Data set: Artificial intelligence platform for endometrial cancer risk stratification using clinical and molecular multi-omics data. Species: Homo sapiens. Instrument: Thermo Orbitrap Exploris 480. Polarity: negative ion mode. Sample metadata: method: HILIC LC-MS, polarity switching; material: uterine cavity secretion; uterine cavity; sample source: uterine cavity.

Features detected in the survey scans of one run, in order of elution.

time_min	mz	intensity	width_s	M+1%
6.84	455.014	1.7e6	15	-
6.84	897.946	1.2e6	13	-
6.84	85.029	1.0e6	11	-
6.84	256.091	1.0e6	8	-
6.84	893.951	7.9e5	9	-
6.84	967.967	6.9e5	7	77
6.84	480.123	6.1e5	7	-
6.84	934.954	5.7e5	15	-
6.84	763.462	5.5e5	12	-
6.84	568.009	3.7e5	13	-
6.84	951.430	3.5e5	6	-
6.84	85.004	3.2e5	6	-
6.86	844.963	3.2e6	15	-
6.86	750.980	2.6e6	11	-
6.86	1008.969	2.6e6	11	36
6.86	791.982	2.2e6	9	-
6.86	762.960	2.0e6	17	-
6.86	832.983	1.9e6	9	-
6.86	836.976	1.7e6	17	-
6.86	1090.971	1.5e6	13	35
6.86	697.996	1.5e6	13	-
6.86	131.083	1.1e6	7	-
6.86	979.949	1.1e6	7	-
6.86	537.016	1.1e6	15	-
6.86	1020.951	8.7e5	7	-
6.86	751.481	8.4e5	14	-
6.86	70.338	7.8e5	14	-
6.86	845.465	7.6e5	5	-
6.86	792.483	7.3e5	11	-
6.86	879.044	7.2e5	6	-
6.86	811.947	6.6e5	7	-
6.86	724.983	6.2e5	14	-
6.86	73.000	6.0e5	16	-
6.86	840.970	5.3e5	15	-
6.86	806.986	4.9e5	11	-
6.86	1196.938	4.5e5	10	-
6.86	1073.931	4.2e5	9	-
6.86	1106.947	3.9e5	14	-
6.86	374.014	3.7e5	8	-
6.86	560.978	3.6e5	17	-
6.86	644.129	3.1e5	7	-
6.86	206.155	2.9e5	6	-
6.86	79.449	2.7e5	13	-
6.86	100.335	2.4e5	7	-
6.87	985.008	2.9e6	13	-
6.87	273.038	1.5e6	5	-
6.87	860.995	1.4e6	16	36
6.87	721.959	1.1e6	13	-
6.87	873.986	1.0e6	8	-
6.87	1067.010	9.5e5	9	-
6.87	717.965	7.5e5	15	-
6.87	1114.934	7.4e5	11	-
6.87	758.966	6.7e5	7	-
6.87	833.485	6.0e5	7	-
6.87	481.008	5.9e5	7	-
6.87	82.112	5.4e5	15	-
6.87	563.011	5.3e5	7	-
6.87	673.027	4.9e5	15	-
6.87	91.223	3.8e5	14	-
6.87	96.757	2.6e5	11	-
6.88	668.977	2.1e6	12	-
6.88	448.113	9.1e5	5	-
6.88	177.040	7.7e5	10	-
6.88	209.004	7.2e5	16	-
6.88	116.072	7.1e5	30	-
6.88	942.941	6.6e5	15	-
6.88	1021.452	5.1e5	6	-
6.88	1028.938	3.9e5	6	-
6.88	645.014	3.6e5	6	-
6.88	388.046	2.5e5	7	-
6.89	316.117	2.3e6	9	15
6.89	778.993	2.0e6	15	-
6.89	125.024	2.0e6	11	-
6.89	101.024	1.6e6	17	-
6.89	729.976	7.9e5	6	-
6.89	378.055	6.0e5	7	-
6.89	942.998	6.0e5	13	-
6.89	171.006	5.9e5	8	-
6.89	799.969	5.6e5	13	-
6.89	83.014	4.7e5	14	-
6.89	898.447	4.6e5	16	-
6.89	281.070	3.5e5	11	-
6.89	180.054	3.3e5	9	-
6.90	97.029	1.3e6	7	-
6.90	117.019	1.2e6	10	-
6.90	938.947	9.1e5	15	-
6.90	143.035	6.2e5	15	-
6.90	669.479	6.0e5	14	-
6.90	152.996	5.2e5	8	-
6.90	1085.914	4.1e5	8	-
6.90	111.009	3.6e5	7	-
6.90	410.970	3.6e5	12	-
6.90	656.959	2.7e5	5	-
6.91	141.023	2.9e6	20	-
6.91	696.989	2.1e6	17	-
6.91	296.052	1.8e6	7	-
6.91	885.965	1.4e6	11	-
6.91	173.093	1.3e6	7	-
6.91	113.024	9.5e5	15	-
6.91	815.942	8.9e5	14	-
